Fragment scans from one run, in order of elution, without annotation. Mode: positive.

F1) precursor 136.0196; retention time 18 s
#mz, relative abundance
74.0714, 0.054
76.9256, 0.054
89.0684, 0.054
91.0569, 0.054
108.0821, 0.054
119.0538, 0.054
119.0801, 0.054
119.0878, 0.054
119.1032, 0.054
120.0797, 0.109
136.0168, 0.609
136.0201, 1.000

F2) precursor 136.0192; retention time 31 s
#mz, relative abundance
51.0307, 0.041
70.1001, 0.041
73.0669, 0.041
74.0715, 0.041
76.9567, 0.041
77.0348, 0.041
88.0236, 0.041
90.0661, 0.041
91.0516, 0.041
93.0592, 0.041
94.0692, 0.041
103.9840, 0.041
106.0676, 0.041
108.0822, 0.041
119.0910, 0.081
134.1074, 0.041
136.0204, 1.000

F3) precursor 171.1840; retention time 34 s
#mz, relative abundance
58.0675, 0.322
72.0426, 0.322
89.0711, 1.000
89.0764, 0.645
93.0563, 0.322
93.0713, 0.322
94.0594, 0.322
94.0690, 0.322
95.1023, 0.322
102.0921, 0.322
111.0933, 0.322

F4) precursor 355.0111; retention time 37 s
#mz, relative abundance
59.0601, 0.115
172.1128, 0.115
337.0356, 0.115
355.0138, 1.000

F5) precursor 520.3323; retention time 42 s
#mz, relative abundance
133.0833, 0.052
177.1106, 0.052
210.0491, 0.052
265.1589, 0.052
282.0515, 0.052
289.2439, 0.052
297.1134, 0.052
319.1535, 0.052
352.8741, 0.052
396.8398, 0.052
398.8406, 0.052
503.2947, 0.160
503.3137, 0.160
520.3246, 0.423
520.3278, 0.577
520.3311, 0.423
520.3343, 1.000
520.3375, 0.577

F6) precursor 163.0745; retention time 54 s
#mz, relative abundance
57.0696, 0.049
59.0646, 0.049
77.0423, 0.049
89.0619, 0.049
91.0571, 0.049
101.0927, 0.098
102.9665, 0.098
105.0284, 0.098
105.0327, 0.250
105.0356, 0.348
107.0668, 0.098
107.0989, 0.049
132.0749, 0.049
163.0745, 1.000
163.0781, 0.299

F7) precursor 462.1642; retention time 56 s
#mz, relative abundance
147.0690, 0.115
341.0114, 0.178
341.0219, 0.293
429.0866, 0.408
445.0842, 0.115
445.1021, 0.293
445.1140, 0.707
445.1229, 1.000
462.1608, 0.351

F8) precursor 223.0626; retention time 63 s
#mz, relative abundance
64.9779, 0.049
149.0199, 0.098
149.0268, 0.250
191.0015, 0.098
207.0236, 0.299
207.0276, 0.451
207.0317, 0.500
223.0594, 1.000
223.0636, 0.603

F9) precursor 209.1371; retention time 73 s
#mz, relative abundance
125.0647, 0.667
191.1811, 1.000

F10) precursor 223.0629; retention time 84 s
#mz, relative abundance
64.9813, 0.054
149.0269, 0.223
190.9977, 0.168
207.0297, 1.000
207.0338, 0.609
207.0419, 0.277
223.0637, 0.609

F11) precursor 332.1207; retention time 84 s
#mz, relative abundance
207.0358, 0.145
223.0616, 1.000
223.0658, 0.715
281.0562, 0.285
297.0724, 0.145
297.0821, 0.383
297.0894, 0.285
315.0854, 0.192
315.0955, 0.238
315.1030, 0.192
332.1206, 0.383

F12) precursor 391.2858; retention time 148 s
#mz, relative abundance
57.0706, 0.067
71.0876, 0.103
113.1280, 0.103
113.1355, 0.137
149.0164, 0.137
149.0233, 0.646
149.0302, 0.340
167.0312, 0.203
167.0349, 0.170
261.1410, 0.103
279.1498, 0.103
279.1593, 0.203
391.2806, 0.930
391.2890, 1.000

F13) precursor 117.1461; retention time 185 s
#mz, relative abundance
54.9873, 0.026
55.0565, 0.026
58.0752, 0.026
58.0773, 0.026
59.0602, 0.053
59.0635, 0.108
59.0667, 0.082
74.0970, 0.053
75.1038, 0.053
75.1075, 0.053
98.9757, 0.053
98.9800, 0.053
117.1424, 0.250
117.1439, 0.500
117.1455, 1.000
117.1470, 0.500
117.1485, 0.555
117.1500, 0.610

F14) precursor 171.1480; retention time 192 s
#mz, relative abundance
55.0574, 0.038
72.0462, 0.075
72.0509, 0.117
89.0684, 0.075
100.1104, 0.038
111.0889, 0.038
112.0949, 0.038
171.1447, 1.000
171.1503, 0.729

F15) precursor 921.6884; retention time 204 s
#mz, relative abundance
177.1165, 0.080
876.6912, 0.160
921.6907, 1.000

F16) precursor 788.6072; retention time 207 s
#mz, relative abundance
104.1063, 0.057
309.1815, 0.057
685.1860, 0.057
687.3735, 0.057
695.6142, 0.057
696.4380, 0.057
788.6054, 1.000
788.6133, 0.705

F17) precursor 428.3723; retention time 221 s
#mz, relative abundance
59.0634, 0.115
102.1251, 0.057
196.1815, 0.057
279.2305, 0.057
301.1898, 0.057
306.8065, 0.057
324.0083, 0.057
341.1755, 0.057
366.9190, 0.057
368.3060, 0.057
368.9136, 0.057
428.3695, 1.000
428.3753, 0.770

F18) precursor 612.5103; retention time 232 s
#mz, relative abundance
279.2329, 0.135
297.2478, 0.179
315.2486, 0.135
577.4698, 0.266
595.4843, 0.489
612.5124, 1.000

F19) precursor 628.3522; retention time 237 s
#mz, relative abundance
546.3417, 0.148
546.3549, 0.233
628.3484, 1.000
628.3555, 0.823

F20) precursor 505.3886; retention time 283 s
#mz, relative abundance
133.0869, 0.056
177.1073, 0.056
496.8595, 0.088
496.8690, 0.232
496.8753, 0.260
496.8816, 0.260
496.8879, 0.172
496.8973, 0.116
497.3730, 0.056
497.3856, 0.116
505.3834, 1.000
505.3897, 0.704
505.3961, 0.853

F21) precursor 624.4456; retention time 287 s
#mz, relative abundance
165.0871, 0.109
431.3812, 0.223
431.3900, 0.168
431.4018, 0.168
607.3934, 0.109
607.4282, 0.168
624.4415, 1.000
624.4485, 0.554

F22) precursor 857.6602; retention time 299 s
#mz, relative abundance
151.0394, 0.039
772.5944, 0.039
791.5203, 0.039
795.8231, 0.039
795.8749, 0.039
854.9641, 0.081
857.6516, 1.000
857.6599, 0.523
857.6681, 0.601

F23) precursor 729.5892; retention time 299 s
#mz, relative abundance
341.3447, 0.046
536.9236, 0.046
644.3182, 0.046
667.6252, 0.046
667.7859, 0.046
667.8991, 0.046
667.9868, 0.046
668.2350, 0.046
669.2837, 0.046
669.3312, 0.046
669.9089, 0.046
674.7888, 0.046
729.5790, 1.000
729.5867, 0.574
729.5944, 0.523

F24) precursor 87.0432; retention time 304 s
#mz, relative abundance
59.0513, 0.241
59.0557, 0.241
59.0665, 0.241
87.0438, 1.000

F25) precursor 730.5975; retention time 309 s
#mz, relative abundance
415.3107, 0.054
642.9773, 0.054
646.3782, 0.054
659.3781, 0.054
666.4645, 0.054
668.7864, 0.054
670.9293, 0.054
713.6042, 0.108
730.5942, 1.000

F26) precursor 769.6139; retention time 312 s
#mz, relative abundance
521.7852, 0.049
769.6164, 0.757
769.6242, 1.000

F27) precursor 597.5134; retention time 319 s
#mz, relative abundance
133.0816, 0.043
164.9215, 0.043
541.3491, 0.043
553.1452, 0.043
553.2848, 0.043
553.8266, 0.043
553.8798, 0.043
553.9896, 0.043
554.1359, 0.043
556.1832, 0.043
580.4773, 0.132
597.5120, 1.000

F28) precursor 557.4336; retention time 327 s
#mz, relative abundance
59.0678, 0.061
215.0112, 0.061
471.7683, 0.061
475.0362, 0.061
548.8972, 0.121
557.4274, 0.933
557.4374, 1.000

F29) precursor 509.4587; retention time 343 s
#mz, relative abundance
59.0645, 0.052
492.4148, 0.263
492.4274, 0.366
492.4368, 0.211
492.4431, 0.160
509.4621, 1.000

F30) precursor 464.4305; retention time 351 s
#mz, relative abundance
447.1064, 0.227
447.1124, 0.182
447.1244, 0.271
447.3903, 0.498
447.3963, 0.636
447.4022, 0.773
447.4112, 0.636
447.4232, 0.271
464.4254, 0.453
464.4315, 1.000

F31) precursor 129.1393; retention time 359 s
#mz, relative abundance
57.0770, 0.122
69.0710, 0.244
84.0812, 0.244
87.0531, 0.756
87.0558, 1.000
87.0637, 0.366
111.1202, 0.244
129.1391, 0.634

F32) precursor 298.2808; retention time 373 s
#mz, relative abundance
57.0707, 0.052
59.0646, 0.103
248.2515, 0.103
256.1223, 0.052
256.2082, 0.052
256.2421, 0.052
256.9596, 0.160
256.9800, 0.103
257.1454, 0.052
266.2487, 0.160
266.2533, 0.314
266.2579, 0.211
282.0449, 0.052
298.2768, 1.000
298.2816, 0.948

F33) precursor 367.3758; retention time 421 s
#mz, relative abundance
88.1107, 0.274
88.1147, 0.204
89.1175, 0.067
350.3331, 0.067
350.3490, 0.104
367.3705, 1.000
367.3786, 0.622

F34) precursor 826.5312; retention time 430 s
#mz, relative abundance
86.0972, 0.054
764.8612, 0.054
782.7477, 0.054
804.5476, 0.109
826.5251, 0.777
826.5372, 1.000

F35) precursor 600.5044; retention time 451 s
#mz, relative abundance
59.0599, 0.050
327.2529, 0.025
343.2444, 0.025
355.0556, 0.025
583.4895, 0.050
600.5023, 1.000
600.5092, 0.712

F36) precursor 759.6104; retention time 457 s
#mz, relative abundance
184.0707, 0.106
699.3787, 0.106
701.5026, 0.106
701.5288, 0.215
701.5363, 0.393
701.5475, 0.816
701.5588, 0.966
701.5663, 1.000
701.5775, 0.710
759.6107, 0.607
759.6184, 0.601

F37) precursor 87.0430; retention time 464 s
#mz, relative abundance
59.0502, 0.476
59.0644, 0.476
59.0709, 0.238
60.0500, 0.238
69.0298, 0.238
69.0674, 0.500
70.0714, 0.238
87.0438, 1.000

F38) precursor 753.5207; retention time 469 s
#mz, relative abundance
481.9825, 0.054
540.9207, 0.054
567.8719, 0.054
694.4167, 0.054
704.1008, 0.054
709.1674, 0.054
709.9239, 0.054
723.4764, 0.054
731.4905, 0.054
731.5325, 0.168
751.2097, 0.108
753.5156, 1.000
753.5233, 0.784
753.5311, 0.778

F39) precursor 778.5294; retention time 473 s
#mz, relative abundance
184.0767, 0.037
655.0502, 0.037
673.1934, 0.037
674.2349, 0.037
674.7486, 0.037
675.8317, 0.037
685.1380, 0.037
689.9505, 0.037
716.6728, 0.037
717.4938, 0.037
718.0881, 0.037
778.5243, 1.000
778.5361, 0.841

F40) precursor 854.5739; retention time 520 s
#mz, relative abundance
577.5118, 0.744
577.5186, 0.611
577.5287, 0.436
837.5355, 0.436
837.5477, 0.436
837.5600, 0.261
837.5764, 0.436
854.5616, 0.953
854.5698, 0.957
854.5781, 1.000

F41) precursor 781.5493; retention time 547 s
#mz, relative abundance
184.0658, 0.108
184.0773, 0.108
758.5524, 0.108
758.5719, 0.330
781.5390, 1.000
781.5469, 1.000
781.5548, 0.946

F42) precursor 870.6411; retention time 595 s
#mz, relative abundance
784.5548, 0.260
784.5904, 0.450
784.5983, 0.450
812.6064, 0.709
812.6226, 0.519
842.6349, 0.260
870.6382, 0.664
870.6465, 1.000

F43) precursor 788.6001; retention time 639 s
#mz, relative abundance
381.2481, 0.057
468.9150, 0.057
756.5488, 0.057
757.5439, 0.057
757.7734, 0.057
766.5693, 0.057
788.5965, 0.591
788.6084, 1.000

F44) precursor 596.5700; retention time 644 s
#mz, relative abundance
59.0603, 0.054
59.0657, 0.223
579.4664, 0.109
596.5657, 1.000
596.5761, 0.446

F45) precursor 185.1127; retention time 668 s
#mz, relative abundance
55.0566, 0.052
59.0614, 0.052
81.0365, 0.052
84.0854, 0.160
98.0671, 0.052
102.0196, 0.103
107.0668, 0.052
107.0741, 0.052
108.0794, 0.052
125.0317, 0.052
126.0861, 0.052
137.1002, 0.052
185.1115, 0.634
185.1153, 1.000

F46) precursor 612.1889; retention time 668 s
#mz, relative abundance
357.0556, 0.098
612.1852, 1.000

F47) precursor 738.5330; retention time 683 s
#mz, relative abundance
133.1046, 0.042
280.2959, 0.042
281.0368, 0.042
293.2851, 0.042
361.2677, 0.085
361.2811, 0.085
372.8503, 0.042
378.2772, 0.085
738.5244, 1.000
738.5320, 0.695
738.5397, 0.919

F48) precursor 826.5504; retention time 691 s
#mz, relative abundance
627.5375, 0.083
768.5473, 0.170
768.5591, 0.212
768.5826, 0.129
826.5421, 0.519
826.5502, 1.000

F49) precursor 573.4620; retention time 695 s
#mz, relative abundance
59.0594, 0.088
59.0659, 0.269
59.0713, 0.181
346.9647, 0.044
465.2512, 0.044
472.7692, 0.044
486.3861, 0.044
492.2587, 0.044
511.0393, 0.044
513.1975, 0.044
573.4559, 1.000
573.4661, 0.868

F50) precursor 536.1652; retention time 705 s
#mz, relative abundance
281.0343, 0.050
281.0461, 0.114
281.0508, 0.098
281.0580, 0.082
415.0312, 0.066
503.1006, 0.082
503.1197, 0.066
519.1353, 0.132
519.1417, 0.082
536.1573, 0.792
536.1639, 1.000

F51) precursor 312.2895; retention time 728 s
#mz, relative abundance
71.0517, 0.035
135.1169, 0.069
245.2192, 0.069
245.2281, 0.108
263.2296, 0.069
263.2364, 0.142
263.2456, 0.142
295.2335, 0.035
295.2505, 0.069
295.2627, 0.177
312.2920, 1.000

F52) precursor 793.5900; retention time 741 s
#mz, relative abundance
525.9501, 0.046
771.5767, 0.092
793.5798, 1.000
793.5877, 1.000
793.5997, 0.521

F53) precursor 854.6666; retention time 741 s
#mz, relative abundance
796.5996, 0.480
796.6076, 0.795
796.6275, 1.000
796.6355, 0.450
796.6435, 0.344
796.6555, 0.205
796.6674, 0.136
854.6574, 0.490
854.6740, 0.944

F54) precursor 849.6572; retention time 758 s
#mz, relative abundance
184.0723, 0.059
812.6172, 0.121
849.6615, 1.000

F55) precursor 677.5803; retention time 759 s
#mz, relative abundance
58.8942, 0.054
59.0634, 0.223
399.2577, 0.054
444.9783, 0.054
527.8146, 0.054
537.4010, 0.054
555.3266, 0.054
595.4719, 0.054
602.5435, 0.054
615.9279, 0.054
634.1223, 0.054
646.4349, 0.054
677.5726, 1.000
677.5799, 0.609
677.5873, 0.668

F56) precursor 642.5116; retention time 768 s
#mz, relative abundance
88.1150, 0.054
207.0882, 0.054
406.9504, 0.054
474.8622, 0.054
493.0915, 0.054
494.7840, 0.054
538.1965, 0.054
597.8491, 0.054
611.7405, 0.054
620.7510, 0.054
625.3851, 0.054
642.5029, 0.500
642.5101, 1.000

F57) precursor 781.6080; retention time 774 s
#mz, relative abundance
639.5560, 0.057
722.5157, 0.057
728.4372, 0.057
729.2687, 0.057
729.8412, 0.057
737.3532, 0.057
737.8367, 0.057
751.2684, 0.057
757.8779, 0.057
758.7416, 0.057
759.7072, 0.057
760.6382, 0.114
781.5968, 0.938
781.6086, 1.000

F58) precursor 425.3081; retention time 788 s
#mz, relative abundance
84.0842, 0.140
88.1126, 0.070
201.1601, 0.070
338.9317, 0.070
365.2477, 0.070
365.2747, 0.070
383.2313, 0.070
384.1335, 0.070
384.2720, 0.070
408.3432, 0.070
416.3160, 0.070
416.7543, 0.070
417.3198, 0.070
425.3095, 1.000

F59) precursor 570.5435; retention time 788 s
#mz, relative abundance
553.4239, 0.085
570.5389, 1.000
570.5456, 0.855

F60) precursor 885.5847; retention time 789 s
#mz, relative abundance
885.5084, 0.304
885.5336, 0.147
885.5504, 0.196
885.5588, 0.353
885.5714, 0.451
885.5798, 1.000
885.5925, 0.804
885.6008, 0.853
885.6093, 0.500
885.6261, 0.353
885.6429, 0.196
885.6555, 0.255
885.6682, 0.255
885.6934, 0.196
885.7060, 0.147
885.7144, 0.147
885.7733, 0.098
886.0803, 0.098

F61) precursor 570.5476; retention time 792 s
#mz, relative abundance
553.4299, 0.073
570.5450, 1.000

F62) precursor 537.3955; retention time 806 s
#mz, relative abundance
504.1030, 0.100
520.1374, 0.133
537.3886, 1.000
537.3951, 0.524
537.4017, 0.676

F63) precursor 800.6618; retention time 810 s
#mz, relative abundance
59.0697, 0.042
184.0686, 0.042
656.9593, 0.042
696.9211, 0.084
696.9697, 0.042
699.2730, 0.042
716.1190, 0.042
738.9805, 0.042
739.7296, 0.042
740.8214, 0.042
800.6555, 1.000
800.6675, 0.618

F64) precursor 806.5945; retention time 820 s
#mz, relative abundance
184.0691, 0.069
806.5927, 1.000
806.6008, 0.644

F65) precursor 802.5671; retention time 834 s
#mz, relative abundance
640.6219, 0.264
802.5568, 0.766
802.5688, 1.000

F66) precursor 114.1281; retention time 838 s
#mz, relative abundance
69.0323, 0.323
69.0758, 0.323
69.0816, 0.323
71.0519, 0.323
72.0522, 0.323
72.0858, 0.323
79.0517, 0.323
79.0618, 0.323
96.0638, 0.323
96.0818, 0.323
96.0901, 0.323
114.1265, 1.000

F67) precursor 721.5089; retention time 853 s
#mz, relative abundance
59.0636, 0.022
647.4340, 0.112
647.4484, 0.090
721.5059, 0.724
721.5135, 1.000

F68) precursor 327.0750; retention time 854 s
#mz, relative abundance
98.9853, 0.221
174.9883, 0.221
174.9939, 0.333
250.9942, 0.406
251.0009, 0.297
251.0076, 0.221
327.0743, 0.953
327.0794, 1.000

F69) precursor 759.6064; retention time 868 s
#mz, relative abundance
339.2990, 0.064
340.2939, 0.064
463.2970, 0.064
618.6113, 0.099
618.6253, 0.099
741.6506, 0.064
757.2148, 0.064
759.5961, 0.841
759.6038, 0.854
759.6116, 1.000

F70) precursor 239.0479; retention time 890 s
#mz, relative abundance
89.0589, 0.159
133.0831, 0.159
137.9995, 0.319
162.0040, 0.159
179.0278, 0.575
179.0334, 0.350
180.9993, 0.191
239.0478, 1.000

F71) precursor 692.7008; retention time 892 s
#mz, relative abundance
59.0631, 0.088
692.6943, 1.000
692.7091, 0.768

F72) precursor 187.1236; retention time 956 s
#mz, relative abundance
88.0236, 0.109
104.9951, 0.109
127.9524, 0.168
127.9556, 0.277
127.9588, 0.277
145.0948, 0.109
169.9567, 0.109
169.9659, 0.554
169.9733, 0.332
187.1201, 0.668
187.1240, 1.000

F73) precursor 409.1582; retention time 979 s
#mz, relative abundance
244.9467, 0.179
244.9644, 0.179
269.0004, 0.179
323.9157, 0.277
351.1660, 0.179
392.2867, 0.455
392.3147, 0.179
409.1539, 0.911
409.1624, 1.000

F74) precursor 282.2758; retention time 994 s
#mz, relative abundance
149.0233, 0.134
151.0290, 0.089
152.0255, 0.089
205.1470, 0.089
247.2411, 0.089
265.2552, 0.134
282.2766, 1.000

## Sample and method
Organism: Homo sapiens
Preparation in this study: Plasma lipid extraction; UPLC (ACQUITY H-Class) coupled to TripleTOF 5600 mass spectrometer.
Material: plasma
Clinical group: cervical intraepithelial neoplasia grade 2/3
Study: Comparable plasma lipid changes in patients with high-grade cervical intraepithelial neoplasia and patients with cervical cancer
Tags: Cervical cancer, Lipid metabolism
